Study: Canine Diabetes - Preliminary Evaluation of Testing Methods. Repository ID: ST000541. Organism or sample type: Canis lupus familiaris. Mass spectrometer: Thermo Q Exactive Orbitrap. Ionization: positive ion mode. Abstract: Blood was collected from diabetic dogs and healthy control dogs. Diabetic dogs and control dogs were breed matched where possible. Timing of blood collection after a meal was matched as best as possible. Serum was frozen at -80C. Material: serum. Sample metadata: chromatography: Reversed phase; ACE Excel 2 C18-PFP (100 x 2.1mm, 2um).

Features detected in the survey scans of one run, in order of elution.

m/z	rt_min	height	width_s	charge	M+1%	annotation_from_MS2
99.0552	17.06	2.1e7	6	1	5	C4H7N2O+
163.0974	17.06	2.5e6	9	-	-
138.0659	17.06	1.5e6	8	1	6	C6H8N3O+
153.0893	17.07	6.1e6	7	1	7
176.1052	17.09	1.8e7	8	1	9
84.0555	17.09	5.8e6	7	1	3
126.0659	17.09	5.3e6	7	1	5	C5H8N3O+
81.0447	17.10	2.4e7	9	1	5
174.0896	17.10	1.1e7	8	1	8
121.0633	17.10	2.2e6	9	1	7
123.0789	17.11	4.1e7	9	1	6
112.0629	17.11	7.0e6	8	-	-
202.1081	17.12	4.6e6	8	1	10	C10H12N5+
108.0680	17.13	2.9e7	9	1	7
149.0819	17.13	2.5e7	8	1	7	C7H9N4+
179.0922	17.13	1.6e7	9	1	8	C8H11N4O+
107.0603	17.13	1.4e7	8	-	-
167.0923	17.13	8.8e6	7	1	7	C7H11N4O+
133.0632	17.13	7.9e6	8	1	7
82.0525	17.13	4.2e6	9	1	5
98.0474	17.13	3.6e6	7	-	-
147.0788	17.13	2.1e6	7	1	7
92.0368	17.13	1.9e6	6	1	5
134.0711	17.13	1.0e6	13	-	-	C7H8N3+
79.0290	17.16	1.2e6	9	1	5
94.0525	17.17	8.3e6	8	1	6
135.0788	17.20	2.6e7	12	1	8
161.0818	17.20	2.0e7	11	1	8	C8H9N4+
120.0555	17.37	6.7e6	6	1	7	C6H6N3+
112.0629	17.37	2.4e6	6	1	5
132.0555	17.37	1.3e6	6	1	6	C7H6N3+
79.0291	17.38	1.1e6	7	-	-
